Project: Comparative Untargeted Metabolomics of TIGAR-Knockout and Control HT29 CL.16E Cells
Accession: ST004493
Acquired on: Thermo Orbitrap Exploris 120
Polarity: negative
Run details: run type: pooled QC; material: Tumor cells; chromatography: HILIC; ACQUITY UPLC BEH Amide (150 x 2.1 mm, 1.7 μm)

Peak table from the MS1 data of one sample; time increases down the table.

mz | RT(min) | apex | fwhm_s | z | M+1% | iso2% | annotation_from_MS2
323.0287 | 5.34 | 1.2e6 | 4 | 1 | 9 | 20 |
306.0402 | 5.34 | 7.8e5 | 5 | - | - | - |
313.0443 | 5.35 | 7.8e7 | 3 | 1 | 9 | 2 |
391.0211 | 5.36 | 4.7e6 | 3 | 1 | 11 | - |
168.9908 | 5.36 | 4.2e6 | 3 | 1 | 4 | 2 |
246.9682 | 5.36 | 1.4e6 | 2 | - | - | - |
228.9576 | 5.36 | 1.2e6 | 2 | - | - | - |
229.0120 | 5.36 | 1.1e6 | 5 | 1 | 5 | 4 | C5H10O8P-
300.0492 | 5.38 | 1.9e6 | 3 | 1 | 11 | 31 |
320.0559 | 5.38 | 1.0e6 | 15 | - | - | - | C10H14N3O7S-
343.0906 | 5.38 | 9.6e5 | 3 | 1 | 11 | - | C10H20N2O9P-
283.1137 | 5.40 | 8.5e5 | 2 | 1 | 9 | - |
210.0286 | 5.43 | 1.6e7 | 4 | 1 | 5 | 1 |
192.0180 | 5.44 | 6.2e6 | 4 | 1 | 4 | 1 | C4H7N3O4P-
232.0105 | 5.44 | 1.5e6 | 6 | 1 | 5 | 2 |
176.9360 | 5.44 | 1.2e6 | 4 | - | - | - |
289.9949 | 5.44 | 1.1e6 | 3 | 1 | 4 | - |
354.0607 | 5.46 | 5.1e7 | 2 | 1 | 11 | 3 |
300.0491 | 5.46 | 1.9e6 | 3 | 1 | 9 | - |
236.0235 | 5.47 | 1.2e6 | 3 | 1 | 9 | - |
338.0665 | 5.47 | 1.4e6 | 3 | 1 | 10 | 4 |
214.0486 | 5.49 | 1.1e8 | 3 | 1 | 6 | 1 | C5H13NO6P-
304.0610 | 5.49 | 2.2e6 | 4 | 1 | 11 | - |
152.9959 | 5.49 | 2.1e6 | 2 | 1 | 4 | - |
236.0306 | 5.49 | 1.7e6 | 3 | 1 | 5 | - |
290.0995 | 5.49 | 1.3e6 | 3 | 1 | 9 | - |
194.9059 | 5.50 | 1.9e6 | 3 | - | - | - |
306.0399 | 5.50 | 9.4e5 | 7 | 1 | 21 | - |
191.0198 | 5.50 | 6.9e5 | 12 | - | - | - | Citric acid, C6H8O7 [M-H]-
290.9678 | 5.51 | 5.5e6 | 3 | 1 | 6 | 2 |
168.9907 | 5.51 | 1.2e6 | 7 | 1 | 3 | - | C3H6O6P-
229.0119 | 5.52 | 2.8e6 | 3 | 1 | 6 | 2 | C5H10O8P-
333.0593 | 5.52 | 3.8e7 | 3 | 1 | 10 | 3 | C9H18O11P-
304.5530 | 5.54 | 6.9e6 | 4 | 2 | 21 | - |
178.8843 | 5.54 | 1.8e6 | 4 | - | - | - |
253.0467 | 5.54 | 1.1e6 | 7 | 1 | 12 | - |
176.9274 | 5.55 | 5.9e6 | 2 | - | - | - |
196.8949 | 5.55 | 4.7e6 | 3 | - | - | - |
158.9161 | 5.55 | 1.3e6 | 2 | - | - | - |
184.9856 | 5.57 | 2.3e6 | 2 | 1 | 3 | 3 | C3H6O7P-
154.9752 | 5.58 | 1.9e7 | 3 | 1 | 3 | 1 |
310.9575 | 5.58 | 1.6e6 | 2 | 1 | 5 | 3 |
252.9520 | 5.58 | 7.0e5 | 3 | - | - | - |
338.0665 | 5.58 | 6.0e6 | 3 | 1 | 12 | 4 |
166.9751 | 5.58 | 1.7e6 | 3 | 1 | 4 | - |
236.9028 | 5.61 | 3.4e6 | 8 | - | - | - |
176.9359 | 5.61 | 5.3e7 | 6 | 1 | 0 | 2 |
194.9465 | 5.61 | 3.1e7 | 6 | 1 | 0 | 2 |
158.9254 | 5.61 | 5.7e6 | 7 | - | - | - |
292.9235 | 5.61 | 3.0e6 | 6 | - | - | - |
196.9761 | 5.61 | 1.6e6 | 2 | 1 | 4 | 5 | C4H5O7S-
259.0225 | 5.62 | 3.0e6 | 3 | 1 | 6 | 2 |
216.9285 | 5.62 | 2.1e6 | 8 | - | - | - |
254.9133 | 5.62 | 2.0e6 | 8 | - | - | - |
314.9053 | 5.62 | 8.1e5 | 7 | - | - | - |
334.8798 | 5.62 | 1.8e6 | 8 | 1 | 6 | 3 |
278.9497 | 5.62 | 1.8e6 | 7 | 1 | 6 | 3 |
198.9179 | 5.62 | 1.1e6 | 8 | - | - | - |
198.9834 | 5.62 | 8.3e5 | 8 | - | - | - |
196.8949 | 5.64 | 3.9e6 | 2 | - | - | - |
337.0825 | 5.65 | 1.8e7 | 3 | 1 | 11 | 4 |
272.0889 | 5.65 | 3.4e6 | 3 | 1 | 11 | 2 |
171.0064 | 5.67 | 6.2e7 | 3 | 1 | 3 | 1 |
354.0718 | 5.67 | 2.8e7 | 3 | 1 | 9 | 2 |
318.0961 | 5.67 | 8.5e6 | 3 | 1 | 10 | 3 |
256.0956 | 5.67 | 7.8e6 | 3 | 1 | 8 | 2 | C8H19NO6P-
197.0221 | 5.67 | 5.8e6 | 3 | 1 | 5 | 1 | C5H10O6P-
242.0800 | 5.67 | 4.9e6 | 3 | 1 | 8 | 2 |
299.1015 | 5.67 | 3.2e6 | 3 | 1 | 10 | 2 |
226.0487 | 5.67 | 1.4e6 | 3 | 1 | 7 | - | C6H13NO6P-
152.9959 | 5.68 | 2.0e6 | 3 | 1 | 4 | - | C3H6O5P-
290.5555 | 5.68 | 8.2e5 | 2 | 2 | 21 | - |
302.1011 | 5.68 | 7.8e5 | 3 | 1 | 12 | - |
323.0288 | 5.68 | 7.1e5 | 2 | 1 | 12 | - |
168.0432 | 5.69 | 5.9e6 | 4 | 1 | 5 | - |
240.0515 | 5.71 | 1.1e6 | 3 | 1 | 17 | - |
302.0520 | 5.72 | 2.7e6 | 3 | 1 | 12 | - | C11H12NO9-
320.0631 | 5.72 | 1.7e6 | 3 | 1 | 13 | 3 | C11H14NO10-
394.9782 | 5.72 | 1.1e6 | 2 | 1 | 9 | - |
259.0225 | 5.73 | 3.0e6 | 3 | 1 | 8 | 3 |
216.9285 | 5.73 | 1.0e6 | 11 | - | - | - |
196.8949 | 5.75 | 4.8e6 | 13 | - | - | - |
178.8844 | 5.76 | 2.2e6 | 8 | - | - | - |
184.9856 | 5.76 | 1.6e6 | 10 | - | - | - | C3H6O7P-
306.0399 | 5.76 | 7.8e5 | 16 | - | - | - |
352.9675 | 5.78 | 1.4e6 | 4 | 1 | 7 | 7 |
154.0276 | 5.81 | 1.4e6 | 4 | - | - | - |
313.0444 | 5.82 | 1.1e6 | 3 | - | - | - |
259.0225 | 5.83 | 2.1e7 | 3 | 1 | 7 | 2 |
356.9990 | 5.83 | 3.1e6 | 3 | 1 | 7 | 3 | C6H15O13P2-
299.0151 | 5.83 | 7.9e5 | 3 | - | - | - |
179.0561 | 5.83 | 4.2e7 | 3 | 1 | 7 | 1 |
176.9360 | 5.83 | 1.8e7 | 4 | 1 | 0 | 2 |
236.9028 | 5.83 | 8.4e6 | 4 | - | - | - |
275.0174 | 5.83 | 8.2e6 | 3 | 1 | 7 | 2 | 6-phosphogluconic acid, C6H13O10P [M-H]-
161.0456 | 5.83 | 6.2e6 | 3 | 1 | 7 | 1 |
194.9465 | 5.83 | 6.1e6 | 10 | - | - | - |
254.9133 | 5.83 | 5.9e6 | 4 | - | - | - |
273.0018 | 5.83 | 5.6e6 | 2 | 1 | 7 | - | C6H10O10P-
174.9470 | 5.83 | 5.2e6 | 5 | - | - | - |
334.8798 | 5.83 | 2.5e6 | 10 | 1 | 5 | 3 |
277.0330 | 5.83 | 2.4e6 | 3 | 1 | 7 | 2 |
158.9254 | 5.83 | 2.3e6 | 3 | - | - | - |
233.9575 | 5.83 | 2.1e6 | 2 | - | - | - |
296.8695 | 5.83 | 1.6e6 | 11 | - | - | - |
300.9787 | 5.83 | 9.3e5 | 3 | 1 | 7 | - |
278.9497 | 5.83 | 9.1e5 | 9 | 1 | 7 | - |
199.0013 | 5.83 | 8.8e5 | 3 | - | - | - |
278.9814 | 5.83 | 8.8e5 | 4 | 1 | 12 | - |
168.9907 | 5.83 | 7.1e5 | 3 | - | - | - |
202.0788 | 5.84 | 8.5e5 | 4 | 1 | 13 | - |
154.9752 | 5.85 | 2.7e6 | 12 | - | - | - |
234.9138 | 5.85 | 2.6e6 | 10 | - | - | - |
314.8801 | 5.85 | 1.6e6 | 11 | - | - | - |
393.0101 | 5.88 | 3.2e6 | 3 | 1 | 8 | 3 |
274.8723 | 5.88 | 1.1e6 | 11 | - | - | - |
194.9059 | 5.88 | 2.4e6 | 7 | - | - | - |
191.0198 | 5.93 | 3.3e7 | 5 | 1 | 7 | 1 | Citric acid, C6H8O7 [M-H]-
173.0092 | 5.94 | 1.7e6 | 5 | 1 | 7 | 2 |
304.0611 | 5.98 | 2.9e6 | 4 | - | - | - |
333.0287 | 5.98 | 1.7e6 | 3 | 2 | 35 | - |
334.0265 | 5.98 | 9.2e5 | 3 | 2 | 27 | - |
305.0687 | 5.99 | 1.5e7 | 3 | 2 | 25 | - |
272.0889 | 5.99 | 2.5e6 | 3 | 1 | 11 | 2 |
306.0762 | 5.99 | 1.2e6 | 4 | 1 | 12 | 5 |
306.0674 | 5.99 | 1.1e6 | 3 | 2 | 26 | - |
338.0488 | 5.99 | 1.1e6 | 3 | 1 | 11 | 9 |
194.9059 | 6.02 | 2.2e6 | 3 | - | - | - |
196.8950 | 6.02 | 9.2e5 | 3 | - | - | - |
312.8912 | 6.02 | 6.9e5 | 3 | - | - | - |
236.9029 | 6.04 | 2.2e6 | 3 | - | - | - |
254.9134 | 6.04 | 1.3e6 | 3 | - | - | - |
314.8800 | 6.04 | 9.2e5 | 3 | - | - | - |
296.8696 | 6.04 | 8.3e5 | 3 | - | - | - |
264.4741 | 6.07 | 1.8e6 | 4 | 1 | 3 | - |
284.9783 | 6.07 | 1.4e6 | 4 | 2 | 23 | - |
263.4754 | 6.08 | 1.3e7 | 4 | 2 | 24 | - |
392.9029 | 6.08 | 5.5e6 | 4 | 1 | 18 | 13 |
225.0647 | 6.10 | 2.1e6 | 5 | 1 | 4 | - |
168.0432 | 6.11 | 5.7e6 | 6 | 1 | 5 | - | C4H11NO4P-
244.0592 | 6.11 | 2.9e6 | 6 | 1 | 7 | - | C6H15NO7P-
280.0358 | 6.11 | 7.1e6 | 6 | 1 | 6 | 2 |
182.0589 | 6.12 | 1.2e7 | 6 | 1 | 5 | 1 | C5H13NO4P-
387.1170 | 6.13 | 1.2e6 | 4 | 1 | 15 | 3 | C12H24N2O10P-
251.9618 | 6.21 | 4.6e6 | 3 | 2 | 23 | - |
392.9029 | 6.22 | 2.8e6 | 4 | 1 | 19 | 15 |
154.9752 | 6.30 | 1.2e6 | 32 | - | - | - |
232.9525 | 6.32 | 7.0e5 | 27 | - | - | - |
214.9419 | 6.34 | 1.1e6 | 28 | - | - | - |
298.9129 | 6.34 | 1.1e6 | 6 | 1 | 4 | 3 |
251.4697 | 6.37 | 1.0e6 | 4 | 2 | 22 | - |
374.8460 | 6.38 | 7.7e5 | 17 | - | - | - |
236.9029 | 6.39 | 2.5e6 | 17 | - | - | - |
314.8797 | 6.39 | 1.4e6 | 17 | - | - | - |
176.9360 | 6.39 | 1.4e6 | 18 | - | - | - |
296.8695 | 6.39 | 1.3e6 | 17 | - | - | - |
254.9134 | 6.40 | 1.5e6 | 18 | - | - | - |
274.8723 | 6.41 | 1.0e6 | 26 | - | - | - |
196.8949 | 6.42 | 1.4e6 | 28 | - | - | - |
258.9502 | 6.54 | 8.5e5 | 40 | - | - | - |
174.9470 | 6.59 | 6.3e6 | 38 | - | - | - |
234.9138 | 6.63 | 8.6e6 | 38 | - | - | - |
235.9132 | 6.64 | 8.9e5 | 38 | - | - | - |
312.8911 | 6.65 | 3.1e6 | 36 | - | - | - |
294.8805 | 6.65 | 2.3e6 | 36 | - | - | - |
252.9243 | 6.65 | 1.8e6 | 37 | - | - | - |
194.9059 | 6.65 | 9.0e6 | 49 | - | - | - |
195.9058 | 6.66 | 1.5e6 | 49 | - | - | - |
304.0610 | 6.81 | 1.1e6 | 42 | - | - | - |
153.0671 | 6.91 | 1.0e6 | 5 | 1 | 9 | - | C7H9N2O2-
272.8834 | 7.01 | 1.3e6 | 49 | - | - | - |
292.8916 | 7.04 | 7.9e5 | 20 | - | - | - |
232.9248 | 7.07 | 1.7e6 | 17 | - | - | - |
154.9475 | 7.07 | 5.9e6 | 17 | - | - | - |
172.9580 | 7.07 | 4.8e6 | 16 | - | - | - |
196.9943 | 7.09 | 2.3e6 | 14 | - | - | - |
221.0308 | 7.09 | 8.2e5 | 3 | - | - | - |
272.8379 | 7.18 | 6.8e5 | 11 | - | - | - |
336.8176 | 7.24 | 1.0e6 | 8 | 1 | 3 | 13 |
236.8612 | 7.24 | 3.5e7 | 9 | 1 | 2 | 21 |
292.8277 | 7.24 | 1.1e7 | 8 | 1 | 3 | 28 |
374.7728 | 7.24 | 5.4e6 | 8 | 1 | 3 | 36 |
154.9155 | 7.24 | 5.0e6 | 9 | 1 | 1 | 16 |
317.8229 | 7.25 | 1.2e6 | 9 | - | - | - |
196.9944 | 7.35 | 1.0e6 | 10 | - | - | - |
154.0623 | 7.38 | 2.0e6 | 13 | - | - | - | histidine, C6H9N3O2 [M-H]-
164.9550 | 7.42 | 1.7e6 | 306 | - | - | - |
358.7988 | 7.47 | 1.1e6 | 4 | 1 | 3 | 27 |
276.8537 | 7.48 | 2.2e6 | 5 | 1 | 2 | 22 |
222.8853 | 7.49 | 1.2e6 | 6 | - | - | - |
220.8872 | 7.50 | 7.7e6 | 6 | - | - | - |
342.8247 | 7.51 | 2.1e6 | 5 | 1 | 3 | 22 |
382.8173 | 7.51 | 1.5e6 | 5 | 1 | 5 | 23 |
260.8797 | 7.52 | 3.8e6 | 6 | 1 | 2 | 14 |
326.8515 | 7.53 | 4.1e6 | 6 | - | - | - |
366.8433 | 7.55 | 3.2e6 | 6 | 1 | 4 | - |
391.8392 | 7.56 | 7.7e5 | 6 | - | - | - |
204.9132 | 7.57 | 1.1e7 | 9 | 1 | 3 | 8 |
310.8776 | 7.57 | 9.0e6 | 9 | 1 | 4 | 6 |
244.9057 | 7.57 | 8.7e6 | 9 | 1 | 2 | 7 |
